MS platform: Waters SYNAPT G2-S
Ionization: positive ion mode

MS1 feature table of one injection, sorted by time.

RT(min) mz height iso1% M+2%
11.13 365.207 2.8e2 - -
11.13 377.168 2.4e2 - -
11.13 319.222 2.3e2 - -
11.14 223.107 5.5e2 - -
11.14 365.289 3.2e2 - -
11.14 185.146 3.0e2 - -
11.14 373.078 2.9e2 - -
11.14 161.125 2.8e2 - -
11.14 413.272 2.6e2 - -
11.15 783.342 5.8e2 59 -
11.15 671.286 4.2e2 - -
11.15 209.148 3.9e2 - -
11.15 236.163 3.9e2 - -
11.15 251.194 3.0e2 - -
11.15 182.185 2.7e2 - -
11.15 99.961 2.6e2 - -
11.15 257.149 2.5e2 - -
11.15 251.088 2.5e2 - -
11.15 93.062 2.4e2 - -
11.15 351.991 2.4e2 - -
11.15 81.062 2.4e2 - -
11.15 284.291 2.3e2 - -
11.15 428.092 2.7e2 - -
11.15 353.208 2.5e2 - -
11.15 107.078 2.3e2 - -
11.16 291.194 3.3e2 - -
11.16 137.034 2.9e2 - -
11.16 373.185 2.5e2 - -
11.16 507.377 4.0e2 - -
11.16 349.994 3.3e2 - -
11.16 233.069 3.1e2 - -
11.16 673.229 2.9e2 - -
11.17 163.032 2.7e2 - -
11.17 358.368 2.3e2 - -
11.17 271.165 4.7e2 - -
11.17 113.052 4.0e2 - -
11.17 435.200 3.9e2 - -
11.17 191.171 3.6e2 - -
11.17 729.335 3.5e2 - -
11.17 706.327 2.7e2 - -
11.17 182.955 2.3e2 - -
11.18 99.505 3.6e2 - -
11.18 420.145 3.0e2 - -
11.18 184.878 2.9e2 - -
11.18 105.027 2.7e2 - -
11.18 159.110 2.4e2 - -
11.18 281.098 4.4e2 - -
11.18 732.577 4.2e2 65 -
11.18 126.952 3.2e2 - -
11.18 353.078 3.1e2 - -
11.18 233.070 3.0e2 - -
11.18 338.105 3.0e2 - -
11.18 339.186 2.9e2 - -
11.18 493.358 2.7e2 - -
11.19 375.216 5.0e2 - -
11.19 170.090 2.5e2 - -
11.19 301.138 2.4e2 - -
11.22 191.137 5.8e2 - -
11.22 98.976 5.1e2 - -
11.22 732.568 4.8e2 - -
11.22 285.200 2.3e2 - -
11.24 200.195 2.7e2 - -
11.24 413.266 2.9e2 - -
11.24 344.162 2.6e2 - -
11.24 179.099 2.3e2 - -
11.25 841.310 4.9e2 - -
11.25 197.112 4.7e2 - -
11.25 295.224 3.7e2 - -
11.25 263.044 3.4e2 - -
11.25 441.302 2.6e2 - -
11.25 825.358 2.6e2 - -
11.26 265.249 3.5e2 - -
11.26 217.100 3.4e2 - -
11.26 279.228 2.9e2 - -
11.27 240.265 5.1e2 - -
11.27 302.074 2.3e2 - -
11.27 174.141 2.3e2 - -
11.28 199.174 3.2e2 - -
11.28 251.195 2.6e2 - -
11.28 193.154 2.5e2 - -
11.29 327.199 2.8e2 - -
11.29 339.160 5.6e2 - -
11.29 181.116 2.4e2 - -
11.29 214.249 4.3e2 - -
11.29 358.171 2.9e2 - -
11.29 304.297 2.4e2 - -
11.29 271.111 2.3e2 - -
11.30 284.258 3.4e2 - -
11.31 161.088 3.6e2 - -
11.31 365.201 3.2e2 - -
11.31 158.090 3.2e2 - -
11.31 213.885 2.5e2 - -
11.31 295.200 2.5e2 - -
11.31 299.219 2.4e2 - -
11.31 140.983 3.7e2 - -
11.31 460.202 2.7e2 - -
11.31 189.158 2.4e2 - -
11.31 102.947 2.4e2 - -
11.32 669.286 5.5e2 42 -
11.32 653.310 4.9e2 34 -
11.32 191.174 3.5e2 - -
11.32 179.028 2.3e2 - -
11.32 121.020 5.3e2 - -
11.32 211.106 4.6e2 - -
11.32 339.343 3.1e2 - -
11.32 91.046 2.6e2 - -
11.32 493.363 2.5e2 - -
11.32 183.105 2.3e2 - -
11.33 241.880 3.4e2 - -
11.33 305.209 2.7e2 - -
11.33 191.173 4.3e2 - -
11.33 257.131 2.3e2 - -
11.34 393.298 5.2e2 - -
11.34 163.032 3.9e2 - -
11.34 105.946 3.4e2 - -
11.34 358.175 2.7e2 - -
11.34 133.094 2.7e2 - -
11.34 251.197 2.6e2 - -
11.34 309.203 2.6e2 - -
11.34 167.012 2.3e2 - -
11.34 150.019 3.0e2 - -
11.34 648.356 2.9e2 - -
11.34 329.209 2.7e2 - -
11.34 147.110 2.5e2 - -
11.35 1069.411 5.0e2 - -
11.35 1053.434 4.5e2 - -
11.35 674.487 4.2e2 - -
11.35 429.244 2.9e2 - -
11.35 428.342 2.7e2 - -
11.35 182.185 5.4e2 - -
11.35 87.996 2.8e2 - -
11.35 161.126 2.7e2 - -
11.35 189.121 2.5e2 - -
11.35 317.047 2.4e2 - -
11.35 270.313 2.4e2 - -
11.35 341.194 2.4e2 - -
11.35 350.253 3.3e2 - -
11.35 122.956 3.2e2 - -
11.35 200.139 3.1e2 - -
11.36 281.098 4.3e2 - -
11.36 97.961 3.9e2 - -
11.36 102.946 3.6e2 - -
11.37 338.108 3.0e2 - -
11.37 1054.442 3.0e2 - -
11.37 628.516 2.7e2 - -
11.37 156.883 2.4e2 - -
11.37 403.309 3.2e2 - -
11.37 179.057 2.6e2 - -
11.37 475.305 2.3e2 - -
11.37 881.392 3.8e2 - -
11.37 897.361 3.6e2 - -
11.38 233.071 3.7e2 - -
11.38 493.358 3.2e2 - -
11.38 109.093 3.0e2 - -
11.38 149.125 2.5e2 - -
11.39 586.429 5.4e2 - -
11.39 320.918 4.0e2 - -
11.39 493.365 3.1e2 - -
11.39 98.976 2.9e2 - -
11.39 1053.441 2.8e2 - -
11.39 413.270 4.6e2 - -
11.39 630.459 4.0e2 - -
11.39 295.186 3.9e2 - -
11.39 279.228 3.0e2 - -
11.39 177.120 2.7e2 - -
11.39 123.109 2.4e2 - -
11.39 199.163 2.3e2 - -
11.39 400.344 5.7e2 - -
11.39 194.112 3.2e2 - -
11.39 302.076 2.6e2 - -
11.39 272.092 2.3e2 - -
11.40 250.174 3.8e2 - -
11.40 281.170 5.9e2 - -
11.40 392.111 5.8e2 - -
11.40 217.100 5.2e2 - -
11.40 364.076 3.1e2 - -
11.40 318.921 3.1e2 - -
11.40 218.150 2.6e2 - -
11.40 395.207 2.6e2 - -
11.40 321.203 2.5e2 - -
11.40 265.251 2.5e2 - -
11.40 122.064 2.3e2 - -
11.40 436.350 4.5e2 - -
11.40 281.094 3.8e2 - -
11.40 291.191 3.3e2 - -
11.40 295.222 2.7e2 - -
11.40 199.127 2.6e2 - -
11.40 251.195 2.6e2 - -
11.42 211.164 4.5e2 - -
11.42 542.399 3.9e2 - -
11.42 253.105 3.2e2 - -
11.42 431.342 3.0e2 - -
11.43 271.079 3.5e2 - -
11.43 837.301 2.4e2 - -
11.43 395.209 3.8e2 - -
11.43 382.066 3.4e2 - -
11.43 563.237 3.0e2 - -
11.46 478.091 3.3e2 - -
11.46 428.339 2.9e2 - -
11.46 498.371 2.6e2 - -
